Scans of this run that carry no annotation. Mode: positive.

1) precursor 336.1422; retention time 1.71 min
86.013 [38];
120.041 [66];
121.045 [6];
189.059 [100];
190.061 [6];
197.948 [4];
215.961 [8]

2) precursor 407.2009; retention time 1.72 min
72.029 [27];
86.013 [19];
127.012 [54];
127.048 [22];
129.065 [27];
143.045 [14];
145.026 [41];
147.077 [21];
155.048 [21];
157.063 [23];
171.044 [26];
173.025 [27];
187.079 [35];
226.095 [15];
226.132 [24];
244.145 [100];
301.174 [70];
302.173 [15]

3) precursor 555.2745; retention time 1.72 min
86.013 [8];
127.048 [23];
155.049 [42];
171.046 [29];
185.100 [9];
187.080 [11];
189.059 [47];
213.097 [11];
229.096 [19];
244.106 [8];
268.112 [19];
286.122 [100];
287.124 [15];
343.148 [24];
367.185 [8];
381.165 [8];
456.203 [46];
555.277 [43]

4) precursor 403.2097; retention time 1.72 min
72.030 [6];
86.013 [38];
86.050 [10];
120.026 [9];
129.065 [6];
143.046 [51];
159.044 [19];
171.045 [45];
177.058 [12];
199.116 [8];
227.117 [7];
244.145 [6];
272.105 [39];
273.109 [6];
290.118 [100];
291.121 [17];
301.170 [8];
403.210 [11]

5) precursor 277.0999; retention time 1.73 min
91.009 [12];
98.932 [100];
107.007 [46];
114.015 [17];
116.946 [59];
119.009 [17];
120.040 [10];
132.922 [18];
134.959 [67];
136.039 [93];
150.936 [27];
152.973 [46];
168.948 [12];
170.038 [25];
171.047 [17];
176.978 [20];
194.985 [18];
277.098 [9]

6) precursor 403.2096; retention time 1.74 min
70.014 [7];
86.013 [45];
86.050 [11];
120.027 [6];
143.046 [39];
155.048 [7];
159.044 [26];
171.046 [57];
172.048 [5];
177.057 [15];
189.059 [6];
199.117 [11];
227.115 [5];
244.146 [9];
272.106 [41];
290.118 [100];
291.123 [13];
403.214 [6]

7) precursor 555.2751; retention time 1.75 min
70.014 [7];
86.013 [8];
127.049 [23];
155.049 [40];
171.045 [35];
185.100 [13];
189.059 [36];
213.097 [10];
229.094 [13];
252.114 [7];
268.111 [17];
286.122 [100];
287.126 [15];
343.148 [16];
367.186 [8];
456.205 [37];
457.205 [10];
555.275 [45]

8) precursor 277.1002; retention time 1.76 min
86.013 [17];
98.931 [100];
107.007 [41];
114.013 [14];
116.946 [95];
132.920 [22];
134.960 [57];
136.040 [61];
148.991 [12];
150.935 [41];
152.974 [42];
167.940 [11];
168.949 [14];
170.037 [12];
171.046 [24];
176.978 [14];
194.992 [13];
277.101 [10]

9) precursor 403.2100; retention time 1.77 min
70.013 [9];
86.013 [54];
86.049 [15];
120.026 [6];
127.047 [6];
129.064 [8];
143.046 [45];
144.048 [6];
159.044 [24];
171.046 [50];
177.057 [18];
189.059 [6];
199.117 [10];
272.105 [45];
273.107 [8];
290.118 [100];
291.123 [16];
301.171 [7]

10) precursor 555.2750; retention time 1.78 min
70.013 [9];
127.049 [27];
155.048 [39];
171.046 [34];
185.101 [10];
189.059 [45];
213.100 [13];
244.111 [6];
252.114 [8];
268.110 [16];
286.122 [100];
287.126 [18];
343.149 [21];
367.189 [8];
456.202 [47];
457.204 [11];
553.260 [5];
555.274 [46]

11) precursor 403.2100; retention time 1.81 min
86.013 [52];
86.050 [10];
110.028 [5];
114.013 [6];
120.026 [10];
143.046 [49];
159.043 [22];
171.047 [55];
177.057 [15];
189.059 [8];
199.116 [6];
227.118 [7];
244.143 [5];
272.105 [40];
290.118 [100];
291.119 [12];
302.087 [5];
403.206 [9]

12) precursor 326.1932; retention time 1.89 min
70.014 [32];
84.033 [9];
86.049 [8];
116.030 [19];
127.050 [9];
136.026 [7];
155.047 [8];
168.885 [10];
186.900 [42];
188.897 [12];
192.935 [8];
195.086 [9];
204.913 [14];
208.951 [7];
210.946 [11];
211.118 [7];
213.098 [100];
214.103 [9]

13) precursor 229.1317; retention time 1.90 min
69.017 [4];
70.014 [37];
86.049 [59];
116.030 [100];
117.034 [5]

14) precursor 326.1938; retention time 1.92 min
70.015 [21];
84.033 [8];
86.049 [9];
116.031 [27];
116.947 [5];
126.016 [5];
129.065 [5];
150.936 [6];
168.885 [10];
186.899 [32];
188.897 [11];
192.935 [8];
204.908 [7];
208.953 [8];
210.946 [13];
213.098 [100];
214.101 [13];
255.125 [5]

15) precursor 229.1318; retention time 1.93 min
69.019 [6];
70.014 [31];
86.050 [64];
116.031 [100];
117.034 [6]

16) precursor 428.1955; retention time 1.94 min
70.013 [8];
86.013 [8];
86.049 [13];
102.011 [14];
127.049 [8];
141.031 [19];
155.047 [11];
159.044 [46];
171.046 [6];
175.088 [7];
187.042 [18];
189.059 [100];
255.126 [12];
272.152 [7];
278.132 [16];
312.154 [10];
329.180 [30];
330.182 [7]

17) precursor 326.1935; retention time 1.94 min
70.014 [22];
86.049 [25];
98.016 [7];
116.031 [34];
116.945 [7];
158.060 [6];
168.887 [10];
183.121 [6];
186.899 [38];
187.047 [7];
188.897 [17];
192.932 [5];
195.083 [6];
204.914 [11];
210.947 [19];
213.098 [100];
214.102 [21];
255.126 [10]

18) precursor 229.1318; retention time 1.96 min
70.014 [35];
86.050 [60];
116.030 [100]

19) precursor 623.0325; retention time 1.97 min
289.927 [4];
331.938 [7];
351.948 [6];
353.942 [4];
393.960 [13];
413.968 [10];
415.964 [10];
455.981 [13];
475.990 [16];
477.984 [28];
540.003 [81];
541.008 [8];
558.014 [24];
623.033 [100]

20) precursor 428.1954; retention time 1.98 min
70.014 [4];
86.014 [6];
86.050 [16];
102.011 [10];
124.002 [4];
127.048 [6];
141.030 [18];
143.047 [4];
155.048 [7];
159.044 [19];
171.047 [5];
187.044 [11];
189.059 [100];
190.063 [5];
255.125 [9];
278.130 [10];
312.152 [9];
329.181 [23]

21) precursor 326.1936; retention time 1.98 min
70.015 [18];
86.049 [9];
98.017 [5];
110.030 [5];
116.029 [22];
127.049 [4];
150.934 [7];
168.886 [7];
170.888 [4];
183.121 [7];
186.900 [18];
188.896 [13];
204.910 [10];
210.947 [12];
213.099 [100];
214.102 [12];
243.021 [5];
246.912 [6]

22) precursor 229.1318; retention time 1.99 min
69.019 [5];
70.014 [37];
86.049 [53];
116.030 [100];
117.034 [5]

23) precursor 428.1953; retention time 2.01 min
86.013 [6];
86.050 [12];
102.011 [7];
124.001 [4];
127.047 [6];
141.029 [10];
155.049 [6];
159.045 [17];
171.046 [6];
187.044 [9];
189.059 [100];
190.064 [5];
278.130 [10];
312.153 [5];
329.179 [14]

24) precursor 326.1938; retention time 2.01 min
70.014 [22];
84.034 [5];
86.050 [5];
116.031 [27];
129.063 [7];
150.935 [7];
168.885 [9];
183.120 [6];
186.900 [25];
188.897 [12];
192.933 [6];
208.955 [7];
210.947 [13];
213.099 [100];
214.099 [8];
261.039 [4]

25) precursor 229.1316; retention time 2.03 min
70.014 [35];
86.049 [51];
116.030 [100];
117.034 [4]

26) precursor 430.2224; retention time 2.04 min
86.013 [23];
86.050 [15];
102.011 [5];
110.029 [4];
127.049 [5];
141.030 [8];
149.026 [4];
155.050 [9];
159.045 [15];
171.046 [5];
187.044 [7];
189.059 [100];
190.062 [9];
255.125 [5];
312.153 [5];
329.180 [10]

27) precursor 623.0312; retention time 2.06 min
287.930 [4];
289.926 [5];
331.940 [7];
351.946 [8];
393.961 [15];
413.969 [12];
415.963 [11];
455.980 [15];
457.977 [5];
475.988 [19];
477.983 [34];
478.984 [4];
540.002 [81];
541.005 [8];
558.013 [28];
559.019 [4];
623.032 [100]

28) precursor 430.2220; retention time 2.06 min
70.014 [4];
86.013 [15];
86.049 [17];
102.012 [6];
141.031 [10];
155.048 [6];
159.045 [10];
187.043 [4];
189.059 [100];
190.063 [9];
255.123 [4];
278.133 [4];
329.179 [6]

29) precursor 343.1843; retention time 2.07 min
70.014 [23];
84.033 [5];
86.014 [6];
86.050 [7];
104.991 [7];
110.030 [19];
127.049 [100];
128.052 [10];
129.063 [13];
155.048 [82];
156.053 [10];
163.043 [10];
167.060 [5];
171.046 [4];
183.120 [19];
189.059 [5];
189.096 [6];
211.120 [4]

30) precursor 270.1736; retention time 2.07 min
98.016 [14];
113.067 [7];
136.026 [8];
138.092 [10];
141.065 [11];
148.938 [21];
150.934 [10];
166.091 [11];
166.951 [15];
183.121 [60];
184.123 [6];
192.935 [11];
195.923 [7];
210.947 [24];
211.119 [100];
212.121 [10];
253.148 [5];
270.172 [19]

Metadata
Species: Xenorhabdus hominickii
Acquired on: impact HD
Sample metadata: strain: DSM 17903; extract: methanol; setting: growth temperature 30 C; medium: DSMZ medium 514
Study: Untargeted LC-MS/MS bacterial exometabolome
